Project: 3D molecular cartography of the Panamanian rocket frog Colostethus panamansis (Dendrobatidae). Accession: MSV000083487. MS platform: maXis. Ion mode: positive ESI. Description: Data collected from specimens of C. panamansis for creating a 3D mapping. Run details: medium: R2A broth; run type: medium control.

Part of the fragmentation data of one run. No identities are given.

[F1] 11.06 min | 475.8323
|mz|INTENSITY|
|:---|:---|
|121.065|59|
|133.087|83|
|134.089|16|
|144.076|28|
|147.079|50|
|165.093|38|
|177.114|35|
|191.105|12|
|195.128|12|
|209.118|14|
|221.141|17|
|225.128|12|
|233.191|100|
|234.194|22|
|277.214|79|
|283.177|19|
|363.184|40|
|407.203|43|
|408.217|20|
|432.197|23|
|451.225|50|
|452.243|13|

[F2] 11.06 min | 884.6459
|mz|INTENSITY|
|:---|:---|
|121.064|11|
|131.071|11|
|133.086|74|
|147.079|16|
|149.098|9|
|165.091|34|
|175.098|18|
|177.112|44|
|191.104|11|
|209.116|8|
|211.135|17|
|221.135|9|
|233.190|81|
|234.193|15|
|259.206|14|
|265.166|9|
|277.216|100|
|278.221|30|
|303.231|10|
|321.243|31|
|867.573|40|
|868.570|19|

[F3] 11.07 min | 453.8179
|mz|INTENSITY|
|:---|:---|
|121.063|97|
|133.085|85|
|135.079|17|
|147.079|25|
|149.094|23|
|159.118|20|
|165.092|23|
|173.078|18|
|177.113|51|
|197.191|17|
|221.141|18|
|233.190|100|
|234.192|37|
|259.211|20|
|277.219|52|
|312.356|24|
|317.194|18|
|363.181|30|
|405.266|26|
|407.204|67|
|408.202|20|
|451.225|69|

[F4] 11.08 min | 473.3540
|mz|INTENSITY|
|:---|:---|
|113.063|15|
|113.128|16|
|121.065|77|
|133.085|100|
|144.076|17|
|146.097|15|
|164.106|15|
|165.095|20|
|168.097|18|
|177.109|51|
|194.117|18|
|221.138|29|
|233.190|76|
|239.138|15|
|255.160|15|
|261.139|16|
|277.211|28|
|282.179|18|
|324.080|15|
|407.200|21|
|451.233|28|
|471.327|49|

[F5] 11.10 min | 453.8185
|mz|INTENSITY|
|:---|:---|
|104.103|27|
|121.067|96|
|133.085|35|
|137.097|32|
|141.098|27|
|146.093|26|
|149.097|35|
|165.088|38|
|169.045|31|
|177.113|58|
|181.131|26|
|233.194|100|
|251.199|27|
|255.156|29|
|277.218|65|
|317.200|39|
|321.248|47|
|363.187|77|
|407.204|43|
|435.205|27|
|451.228|50|
|451.306|36|

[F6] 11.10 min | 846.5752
|mz|INTENSITY|
|:---|:---|
|133.087|100|
|147.077|62|
|177.112|74|
|225.130|87|
|842.581|86|

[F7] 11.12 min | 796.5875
|mz|INTENSITY|
|:---|:---|
|121.065|14|
|131.069|7|
|133.086|68|
|147.080|14|
|149.096|6|
|165.090|20|
|175.096|10|
|177.112|37|
|191.106|9|
|209.117|11|
|221.138|9|
|231.173|6|
|233.190|57|
|234.193|11|
|235.135|6|
|259.204|9|
|277.216|100|
|278.220|16|
|303.232|8|
|321.242|21|
|779.516|27|
|780.517|10|

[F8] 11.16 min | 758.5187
|mz|INTENSITY|
|:---|:---|
|105.070|100|
|121.064|37|
|133.088|41|
|147.078|29|
|165.090|28|
|177.114|27|
|223.113|39|
|225.126|71|
|373.218|39|

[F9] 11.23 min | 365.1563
|mz|INTENSITY|
|:---|:---|
|105.034|68|
|116.983|31|
|163.073|62|
|164.083|25|
|168.032|32|
|189.045|19|
|191.073|19|
|209.121|18|
|209.199|23|
|243.097|100|
|264.166|20|
|265.210|19|
|287.240|24|
|313.344|25|
|329.253|66|
|363.161|24|

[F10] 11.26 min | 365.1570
|mz|INTENSITY|
|:---|:---|
|97.033|28|
|114.061|15|
|124.130|17|
|126.061|19|
|161.063|23|
|161.132|24|
|163.076|27|
|167.104|20|
|187.103|24|
|188.119|21|
|194.079|16|
|207.107|21|
|217.127|17|
|225.980|15|
|231.131|17|
|243.099|50|
|244.100|16|
|253.203|16|
|311.173|17|
|361.227|23|
|362.241|34|
|363.242|100|

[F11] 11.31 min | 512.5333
|mz|INTENSITY|
|:---|:---|
|97.102|8|
|123.043|4|
|123.083|4|
|137.052|4|
|137.137|6|
|174.973|5|
|227.201|14|
|233.082|4|
|233.197|5|
|234.151|6|
|237.111|6|
|256.264|100|
|257.266|12|
|270.324|4|
|274.269|7|
|275.282|5|
|283.263|89|
|284.270|13|
|301.137|9|
|314.071|5|
|379.198|4|
|393.218|5|

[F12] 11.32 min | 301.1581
|mz|INTENSITY|
|:---|:---|
|106.074|36|
|107.078|25|
|113.059|34|
|115.002|29|
|123.080|36|
|139.075|25|
|147.106|41|
|151.030|26|
|151.081|27|
|157.077|24|
|161.068|27|
|181.153|27|
|214.078|26|
|216.979|27|
|229.170|41|
|245.085|100|
|247.243|38|
|254.135|29|
|254.183|31|
|281.240|26|
|285.214|43|
|299.077|35|
